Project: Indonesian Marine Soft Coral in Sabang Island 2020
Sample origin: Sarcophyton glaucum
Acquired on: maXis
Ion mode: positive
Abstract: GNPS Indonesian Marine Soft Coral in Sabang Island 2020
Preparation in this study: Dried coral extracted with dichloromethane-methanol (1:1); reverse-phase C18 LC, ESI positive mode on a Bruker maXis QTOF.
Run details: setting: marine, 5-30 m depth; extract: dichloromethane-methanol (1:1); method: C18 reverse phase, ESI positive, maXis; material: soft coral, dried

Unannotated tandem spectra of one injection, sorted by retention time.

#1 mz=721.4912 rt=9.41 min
132.0742;0.03
161.1095;0.02
184.0519;0.32
185.0560;0.03
371.2521;0.03
469.2740;0.12
469.3072;0.08
470.3041;0.03
493.2744;0.08
577.5534;0.02
685.4368;0.02
718.5012;0.06
719.4997;0.07
721.4902;1.00

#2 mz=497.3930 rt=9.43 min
123.0115;0.01
163.0486;0.01
164.0532;0.01
181.0285;0.01
184.8672;0.01
187.1255;0.01
195.0802;0.01
235.1158;0.01
309.0920;0.02
365.1600;0.03
366.1550;0.01
421.2088;0.01
494.5630;0.01
497.3924;1.00

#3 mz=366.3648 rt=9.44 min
83.0506;0.52
97.0319;0.76
97.0678;0.99
100.0437;0.60
109.0716;0.72
111.0488;0.68
114.0620;0.59
121.0732;0.72
125.0682;0.79
149.1060;0.48
325.1986;0.67
331.3264;0.54
349.3414;0.73
366.3651;1.00

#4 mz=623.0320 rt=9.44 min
289.9294;0.07
351.9521;0.06
355.1787;0.07
357.1959;0.05
393.9606;0.15
413.9704;0.10
415.9630;0.08
455.9839;0.15
475.9922;0.15
477.9850;0.29
540.0043;0.79
541.0098;0.08
558.0153;0.24
623.0319;1.00

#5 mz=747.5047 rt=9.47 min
184.0518;0.39
185.0558;0.03
311.2458;0.02
473.3058;0.01
493.2735;0.05
494.2753;0.02
495.2907;0.14
496.2923;0.04
605.4123;0.01
687.4702;0.01
744.5933;0.02
745.5140;0.02
745.5857;0.01
747.5040;1.00

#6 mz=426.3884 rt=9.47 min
72.0070;0.05
101.0278;0.04
128.0795;1.00
129.0837;0.10
156.0771;0.52
157.0801;0.04
165.0675;0.04
184.8696;0.03
187.0936;0.03
193.0641;0.04
197.0562;0.04
205.1028;0.05
251.1089;0.03
424.3598;0.03

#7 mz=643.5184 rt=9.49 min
262.2384;0.68
263.2412;0.12
280.2496;0.26
355.1788;0.07
355.2147;0.09
500.4793;0.87
501.4825;0.40
502.4856;0.09
518.4900;1.00
519.4938;0.39
520.5002;0.11
640.4442;0.11
640.9464;0.08
641.4384;0.10

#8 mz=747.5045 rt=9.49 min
86.0628;0.01
184.0524;0.36
185.0570;0.02
311.2474;0.02
493.2747;0.09
494.2772;0.03
495.2899;0.16
496.2939;0.04
497.2943;0.01
744.4987;0.01
744.5905;0.01
745.5093;0.02
745.5849;0.02
747.5045;1.00

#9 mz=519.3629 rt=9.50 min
137.1059;0.02
237.1296;0.06
262.2390;0.03
280.2510;0.03
295.1067;0.02
407.2356;0.13
408.2410;0.04
475.3406;0.02
500.4771;0.04
501.4801;0.02
517.2996;0.02
517.3834;1.00
517.4523;0.03
519.3629;0.68

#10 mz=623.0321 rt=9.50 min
351.9516;0.10
355.1779;0.24
393.9631;0.15
413.9698;0.11
415.9680;0.10
455.9828;0.16
475.9866;0.17
477.9855;0.28
540.0034;0.74
541.0043;0.07
558.0137;0.24
606.6199;0.07
621.4086;0.07
623.0308;1.00

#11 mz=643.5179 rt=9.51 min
262.2383;0.71
263.2419;0.12
280.2499;0.29
355.2150;0.20
500.4791;1.00
501.4830;0.40
502.4905;0.11
518.4904;0.96
519.4941;0.36
520.5024;0.11
583.4333;0.17
584.4351;0.08
640.4448;0.08
641.4349;0.13

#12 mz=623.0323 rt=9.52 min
331.9459;0.08
339.1820;0.09
355.1797;0.25
393.9642;0.12
413.9701;0.11
415.9671;0.12
455.9808;0.15
475.9897;0.15
477.9850;0.30
540.0039;0.87
541.0026;0.10
558.0142;0.32
621.3970;0.07
623.0323;1.00

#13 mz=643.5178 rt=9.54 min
95.0533;0.06
262.2388;0.68
263.2408;0.17
280.2505;0.29
339.1845;0.08
341.1971;0.06
355.1792;0.13
500.4789;1.00
501.4834;0.39
502.4890;0.11
518.4902;1.00
519.4935;0.41
520.5007;0.14
641.4250;0.15

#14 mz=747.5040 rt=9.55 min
184.0521;0.40
185.0548;0.02
313.2626;0.02
355.1785;0.01
491.2594;0.05
492.2617;0.02
493.2682;0.01
495.2880;0.03
497.3055;0.12
498.3065;0.04
744.5847;0.02
745.5156;0.02
745.5865;0.02
747.5044;1.00

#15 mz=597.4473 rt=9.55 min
95.0531;0.04
107.0548;0.04
119.0554;0.05
161.0726;0.05
163.0504;0.06
177.0671;0.05
189.0738;0.04
205.1047;0.04
339.1833;0.12
341.1979;0.21
343.2148;0.14
594.4231;0.11
595.4326;0.67
597.4463;1.00

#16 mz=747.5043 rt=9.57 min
91.0055;0.01
184.0522;0.16
185.0566;0.01
239.2229;0.01
313.2622;0.02
491.2572;0.08
492.2603;0.03
497.3053;0.17
498.3089;0.05
499.3108;0.01
744.5912;0.01
745.5085;0.01
745.5950;0.01
747.5039;1.00

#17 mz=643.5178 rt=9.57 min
262.2386;0.67
263.2409;0.15
280.2505;0.26
325.2012;0.07
339.1828;0.20
343.2141;0.13
355.1793;0.15
500.4790;0.96
501.4836;0.37
502.4907;0.12
518.4904;1.00
519.4944;0.39
520.5029;0.15
641.4516;0.14

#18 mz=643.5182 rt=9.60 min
262.2392;0.67
263.2434;0.13
264.2537;0.07
280.2511;0.27
339.1832;0.34
341.1981;0.08
343.2154;0.08
500.4800;0.98
501.4825;0.34
502.4914;0.11
518.4910;1.00
519.4941;0.38
520.5030;0.15
641.4254;0.12

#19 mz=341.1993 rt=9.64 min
105.0395;0.12
123.0096;0.06
145.0749;0.08
149.0717;0.14
157.0788;0.07
169.9682;0.07
183.0428;0.11
187.1271;0.06
209.0643;0.09
212.9977;0.06
279.1108;0.06
339.1405;0.06
339.1817;0.43
341.1992;1.00

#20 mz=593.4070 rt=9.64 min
137.0715;0.04
159.0910;0.05
167.0468;0.06
291.1418;0.04
310.2974;0.06
317.1986;0.05
337.1674;0.14
339.1835;0.85
340.1845;0.17
341.1955;0.11
497.2778;0.07
590.4618;0.13
591.4240;0.18
593.4155;1.00

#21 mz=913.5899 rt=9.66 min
104.0765;0.15
353.2546;0.08
580.2784;0.11
639.2804;0.12
659.3583;0.09
683.5250;0.59
684.5269;0.89
685.5299;0.18
910.5468;0.19
910.7206;0.89
911.5652;0.19
911.6395;0.16
911.7227;0.63
913.5883;1.00

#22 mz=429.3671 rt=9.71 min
135.0537;0.06
137.0700;0.05
149.0709;0.15
163.0877;0.19
165.0681;1.00
166.0709;0.11
175.0886;0.10
177.0688;0.19
191.0854;0.20
205.1024;0.16
219.1193;0.07
233.1360;0.07
427.2934;0.05
429.3672;0.17

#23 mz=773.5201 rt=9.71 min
184.0525;0.62
185.0572;0.04
299.0510;0.03
355.0602;0.08
356.0610;0.03
359.0220;0.03
371.0916;0.03
497.3051;0.17
498.3133;0.03
517.2745;0.08
518.2820;0.02
770.5596;0.03
771.5476;0.03
773.5214;1.00

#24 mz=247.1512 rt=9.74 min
83.0263;0.05
107.0297;0.11
120.0597;0.06
124.0584;1.00
125.0644;0.08
148.0623;0.20
165.0900;0.17

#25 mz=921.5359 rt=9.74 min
613.1977;0.07
625.2224;1.00
626.2242;0.36
627.2214;0.37
628.2216;0.12
642.2324;0.07
643.2323;0.45
644.2284;0.20
645.2274;0.25
646.2307;0.09
903.5209;0.12
904.5264;0.08
905.5256;0.07
921.5285;0.15

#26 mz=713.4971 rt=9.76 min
184.0524;0.17
349.1884;0.08
355.1795;0.23
356.1810;0.04
369.1953;0.24
370.2002;0.06
387.2103;0.04
429.2182;0.07
647.4208;0.04
653.4745;0.05
654.4774;0.04
710.5263;0.07
711.5389;0.35
713.4995;1.00

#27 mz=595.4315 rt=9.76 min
237.0560;0.15
237.0921;0.11
323.1849;0.05
325.2021;0.11
337.1631;0.13
339.1828;1.00
340.1881;0.23
341.1981;0.23
343.1783;0.06
343.2118;0.13
592.4467;0.05
593.4139;0.59
593.6799;0.05
595.4339;0.77

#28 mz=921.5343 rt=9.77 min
583.2028;0.05
593.1954;0.06
625.2214;1.00
626.2241;0.51
627.2220;0.46
628.2263;0.12
642.2265;0.12
643.2307;0.45
644.2338;0.19
645.2325;0.20
903.5282;0.14
904.5290;0.07
919.6160;0.06
921.5348;0.14

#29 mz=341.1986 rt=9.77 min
107.0554;0.08
123.0510;0.06
142.1404;0.06
147.0899;0.10
149.0759;0.06
149.1063;0.07
161.0727;0.07
175.0861;0.10
181.0270;0.07
213.1453;0.09
215.1272;0.06
253.1283;0.06
339.1811;0.36
341.1984;1.00

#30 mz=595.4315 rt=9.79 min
237.0548;0.18
291.1450;0.15
323.1841;0.07
325.2013;0.20
337.1652;0.16
339.1822;1.00
340.1858;0.21
341.1992;0.53
342.2011;0.09
343.2142;0.14
592.4108;0.13
592.4772;0.10
593.4185;0.52
595.4298;0.70
